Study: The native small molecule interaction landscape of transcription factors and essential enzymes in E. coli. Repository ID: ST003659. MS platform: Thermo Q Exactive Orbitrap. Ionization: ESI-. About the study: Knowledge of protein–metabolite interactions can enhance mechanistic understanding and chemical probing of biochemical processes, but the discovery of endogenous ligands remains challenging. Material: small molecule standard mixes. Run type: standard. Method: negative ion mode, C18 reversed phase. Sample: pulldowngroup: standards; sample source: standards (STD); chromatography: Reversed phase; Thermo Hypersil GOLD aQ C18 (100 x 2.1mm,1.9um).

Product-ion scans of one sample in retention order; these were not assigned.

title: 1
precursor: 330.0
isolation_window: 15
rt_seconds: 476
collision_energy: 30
productMz: [69.0, 131.0, 167.0, 183.0, 184.0, 281.0, 294.9, 309.0, 311.3, 325.2, 326.2, 327.2, 327.3, 328.3]
intensity: [25.6, 6.8, 12.8, 49.6, 8.2, 7.9, 7.6, 8.0, 15.3, 85.1, 19.6, 6.7, 100.0, 25.5]

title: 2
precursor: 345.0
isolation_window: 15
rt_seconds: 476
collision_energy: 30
productMz: [87.0, 103.0, 131.0, 133.0, 147.0, 181.0, 183.0, 220.9, 266.9, 310.9, 339.2, 339.3, 340.2, 343.3]
intensity: [14.5, 13.7, 25.4, 17.4, 25.3, 18.1, 94.7, 18.6, 22.8, 20.2, 100.0, 14.4, 24.0, 28.9]

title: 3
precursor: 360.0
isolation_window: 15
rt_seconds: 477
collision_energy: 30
productMz: [103.0, 131.0, 133.0, 147.0, 159.0, 175.0, 181.0, 195.0, 209.0, 220.9, 234.9, 311.0, 324.9, 339.0]
intensity: [24.4, 64.0, 33.8, 100.0, 26.4, 68.9, 26.6, 26.2, 42.7, 36.5, 42.7, 25.9, 24.5, 45.7]

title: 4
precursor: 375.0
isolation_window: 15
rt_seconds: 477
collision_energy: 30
productMz: [57.0, 87.0, 103.0, 119.0, 131.0, 133.0, 147.0, 175.0, 189.0, 210.1, 217.0, 219.0, 220.9, 264.9]
intensity: [16.2, 14.1, 31.7, 15.2, 60.8, 20.3, 100.0, 82.8, 16.0, 20.8, 26.0, 18.2, 18.1, 19.5]

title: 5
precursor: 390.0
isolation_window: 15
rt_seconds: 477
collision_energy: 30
productMz: [57.0, 87.0, 103.0, 117.0, 131.0, 133.0, 147.0, 159.0, 161.0, 164.9, 175.0, 232.9, 260.9, 341.3]
intensity: [15.7, 16.1, 44.1, 19.1, 100.0, 30.6, 62.8, 50.0, 20.7, 16.8, 48.4, 28.1, 14.7, 14.2]

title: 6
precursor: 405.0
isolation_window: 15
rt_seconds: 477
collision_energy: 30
productMz: [57.0, 103.0, 117.0, 119.0, 131.0, 132.0, 133.0, 147.0, 159.0, 161.0, 175.0, 248.9, 275.0, 288.9]
intensity: [6.9, 17.2, 9.6, 10.9, 78.0, 11.2, 19.7, 92.8, 41.8, 21.6, 100.0, 6.9, 12.4, 18.7]

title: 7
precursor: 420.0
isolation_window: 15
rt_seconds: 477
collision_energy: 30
productMz: [83.0, 103.0, 119.0, 131.0, 133.0, 147.0, 159.0, 161.0, 175.0, 248.9, 276.9, 288.9, 304.9, 419.3]
intensity: [11.7, 4.5, 5.9, 26.5, 9.7, 100.0, 13.6, 8.8, 97.2, 5.4, 9.3, 8.0, 12.3, 7.7]

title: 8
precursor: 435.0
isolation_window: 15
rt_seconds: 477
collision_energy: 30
productMz: [57.0, 87.0, 97.1, 119.0, 131.0, 147.0, 175.0, 264.9, 266.9, 304.9, 312.9, 340.9, 350.9, 394.9]
intensity: [9.9, 5.1, 6.0, 6.6, 9.5, 88.7, 100.0, 6.7, 6.4, 18.4, 5.1, 5.0, 5.5, 5.1]

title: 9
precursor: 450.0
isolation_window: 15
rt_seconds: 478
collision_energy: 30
productMz: [57.0, 87.0, 97.1, 103.0, 117.0, 119.0, 131.0, 147.0, 159.0, 175.0, 234.9, 264.9, 275.0, 339.0]
intensity: [36.1, 41.9, 23.3, 51.5, 22.6, 21.0, 100.0, 83.3, 45.8, 72.0, 28.5, 21.0, 22.1, 25.9]

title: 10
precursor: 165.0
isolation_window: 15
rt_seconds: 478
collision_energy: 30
productMz: [69.0, 87.0, 103.0, 104.0, 105.0, 119.0, 131.0, 132.0, 133.0, 147.0]
intensity: [100.0, 9.1, 68.4, 10.5, 15.1, 8.3, 82.1, 13.8, 25.0, 4.9]

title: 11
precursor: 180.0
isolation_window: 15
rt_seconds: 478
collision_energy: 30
productMz: [119.0, 147.0, 175.0]
intensity: [63.5, 100.0, 5.4]

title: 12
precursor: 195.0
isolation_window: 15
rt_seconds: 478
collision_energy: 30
productMz: [57.0, 62.0, 109.0, 133.0, 151.0, 153.0, 154.9, 155.1, 161.0, 169.0, 170.0, 181.0, 183.0, 187.0]
intensity: [10.1, 29.1, 11.6, 22.8, 31.6, 10.3, 26.6, 11.3, 20.9, 100.0, 13.9, 17.0, 26.1, 12.0]

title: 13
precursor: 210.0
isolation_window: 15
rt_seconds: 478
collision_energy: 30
productMz: [103.0, 131.0, 144.0, 153.0, 169.0, 181.0, 182.0, 183.0, 184.0, 189.0, 197.0, 198.0, 204.0, 207.0]
intensity: [15.7, 10.8, 42.8, 10.2, 64.6, 59.5, 13.3, 100.0, 10.8, 11.7, 11.6, 46.9, 27.4, 15.2]

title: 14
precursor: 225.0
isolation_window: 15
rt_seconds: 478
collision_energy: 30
productMz: [103.0, 131.0, 133.0, 147.0, 149.0, 153.0, 159.0, 167.0, 181.0, 182.0, 183.0, 195.0, 196.0, 197.0]
intensity: [16.2, 50.4, 19.7, 14.2, 19.4, 23.7, 24.4, 47.4, 87.8, 15.2, 15.5, 100.0, 20.7, 66.3]

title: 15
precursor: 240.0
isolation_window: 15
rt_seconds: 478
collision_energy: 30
productMz: [87.0, 103.0, 131.0, 133.0, 147.0, 151.0, 175.0, 181.0, 189.0, 196.9, 209.0, 210.0, 211.0, 217.0]
intensity: [19.6, 49.4, 48.9, 47.7, 54.1, 63.3, 39.5, 71.4, 26.5, 34.3, 100.0, 20.0, 19.6, 36.0]

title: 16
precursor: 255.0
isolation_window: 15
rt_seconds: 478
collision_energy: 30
productMz: [103.0, 117.0, 121.0, 123.0, 131.0, 132.0, 133.0, 145.0, 159.0, 189.0, 203.0, 215.0, 231.0, 255.2]
intensity: [62.8, 52.3, 21.0, 11.2, 100.0, 14.7, 15.1, 11.6, 24.7, 17.1, 13.6, 19.2, 19.5, 50.1]

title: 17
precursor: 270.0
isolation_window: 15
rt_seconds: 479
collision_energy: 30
productMz: [62.0, 103.0, 105.0, 115.0, 117.0, 121.0, 131.0, 132.0, 133.0, 147.0, 159.0, 160.0, 161.0, 175.0]
intensity: [9.9, 30.7, 6.0, 6.8, 9.5, 6.2, 100.0, 13.1, 19.0, 16.0, 59.2, 9.5, 13.8, 11.3]

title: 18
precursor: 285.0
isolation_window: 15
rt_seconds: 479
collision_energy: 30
productMz: [62.0, 103.0, 115.0, 119.0, 131.0, 132.0, 133.0, 147.0, 159.0, 161.0, 175.0, 253.0, 283.3, 284.3]
intensity: [10.2, 13.0, 5.0, 16.3, 55.9, 6.9, 18.0, 100.0, 29.6, 6.7, 79.3, 7.2, 40.9, 9.6]

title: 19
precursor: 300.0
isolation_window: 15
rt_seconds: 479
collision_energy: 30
productMz: [62.0, 119.0, 131.0, 147.0, 175.0, 183.0, 220.9, 297.2]
intensity: [4.6, 14.0, 3.3, 100.0, 72.0, 4.1, 5.5, 6.9]

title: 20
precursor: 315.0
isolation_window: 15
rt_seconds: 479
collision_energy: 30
productMz: [87.0, 99.0, 133.0, 147.0, 151.0, 151.0, 175.0, 183.0, 184.0, 234.9, 311.2, 311.3, 312.2, 313.2]
intensity: [6.6, 7.7, 7.2, 21.1, 6.8, 6.5, 13.8, 57.5, 7.3, 9.1, 100.0, 8.1, 17.1, 6.4]

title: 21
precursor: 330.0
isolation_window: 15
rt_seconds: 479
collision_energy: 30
productMz: [57.0, 69.0, 87.0, 167.0, 183.0, 184.0, 195.0, 294.9, 309.0, 311.3, 325.2, 326.2, 327.3, 328.3]
intensity: [7.7, 24.6, 8.0, 13.0, 61.8, 8.3, 7.2, 8.7, 8.8, 10.8, 100.0, 27.0, 98.9, 26.6]

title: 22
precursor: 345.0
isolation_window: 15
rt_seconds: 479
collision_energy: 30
productMz: [57.0, 87.0, 131.0, 147.0, 175.0, 181.0, 183.0, 220.9, 266.9, 310.9, 339.2, 339.3, 340.2, 343.3]
intensity: [15.0, 20.1, 33.9, 25.0, 15.3, 18.8, 93.6, 18.6, 21.7, 22.5, 100.0, 32.9, 25.5, 23.7]

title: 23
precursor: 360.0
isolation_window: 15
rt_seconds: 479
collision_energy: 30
productMz: [131.0, 133.0, 147.0, 159.0, 175.0, 181.0, 195.0, 209.0, 220.9, 234.9, 238.9, 310.9, 311.0, 339.0]
intensity: [58.8, 40.6, 100.0, 25.6, 83.2, 31.2, 26.5, 51.2, 42.9, 38.5, 25.5, 27.6, 26.2, 47.6]

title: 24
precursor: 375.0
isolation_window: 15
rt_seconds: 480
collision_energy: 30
productMz: [87.0, 103.0, 131.0, 147.0, 175.0, 189.0, 210.1, 217.0, 219.0, 220.9, 264.9, 266.9, 304.9, 324.9]
intensity: [15.6, 36.5, 56.4, 100.0, 73.9, 14.3, 19.5, 27.4, 15.2, 15.7, 15.4, 19.8, 15.5, 18.0]

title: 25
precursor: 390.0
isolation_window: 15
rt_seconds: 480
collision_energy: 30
productMz: [87.0, 103.0, 117.0, 131.0, 133.0, 147.0, 159.0, 161.0, 164.9, 175.0, 232.9, 259.0, 275.0, 341.3]
intensity: [16.2, 58.9, 26.2, 100.0, 26.7, 68.1, 56.6, 28.1, 19.0, 53.0, 27.9, 15.2, 20.3, 18.6]

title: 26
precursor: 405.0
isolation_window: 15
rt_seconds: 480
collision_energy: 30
productMz: [103.0, 119.0, 131.0, 132.0, 133.0, 147.0, 159.0, 160.0, 161.0, 175.0, 247.0, 275.0, 276.9, 288.9]
intensity: [16.9, 10.1, 75.3, 8.1, 19.4, 86.2, 48.2, 8.6, 17.9, 100.0, 7.1, 10.7, 9.1, 19.7]

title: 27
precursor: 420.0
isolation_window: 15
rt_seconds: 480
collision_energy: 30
productMz: [83.0, 119.0, 131.0, 133.0, 147.0, 159.0, 161.0, 175.0, 220.9, 276.9, 288.9, 304.9, 387.3, 419.3]
intensity: [10.9, 8.4, 23.0, 9.4, 100.0, 12.5, 8.0, 91.8, 4.5, 7.7, 6.9, 11.9, 4.7, 6.6]

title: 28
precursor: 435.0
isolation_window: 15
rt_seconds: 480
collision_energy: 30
productMz: [57.0, 87.0, 97.1, 119.0, 131.0, 147.0, 175.0, 220.9, 238.9, 253.0, 264.9, 304.9, 340.9, 350.9]
intensity: [8.1, 6.7, 4.8, 7.9, 12.2, 100.0, 85.1, 7.4, 6.2, 5.2, 6.4, 15.4, 4.7, 6.0]

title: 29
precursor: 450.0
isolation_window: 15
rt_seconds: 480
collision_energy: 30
productMz: [57.0, 59.0, 87.0, 97.1, 103.0, 113.1, 131.0, 147.0, 159.0, 175.0, 234.9, 264.9, 275.0, 339.0]
intensity: [46.9, 27.8, 52.4, 31.7, 48.5, 34.6, 89.5, 98.3, 48.5, 100.0, 42.8, 36.7, 40.5, 27.1]

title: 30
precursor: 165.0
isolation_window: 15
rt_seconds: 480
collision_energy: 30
productMz: [69.0, 87.0, 103.0, 104.0, 105.0, 115.0, 119.0, 131.0, 132.0, 133.0, 147.0]
intensity: [100.0, 9.1, 74.9, 10.4, 16.8, 3.1, 10.8, 89.3, 13.0, 27.1, 4.5]
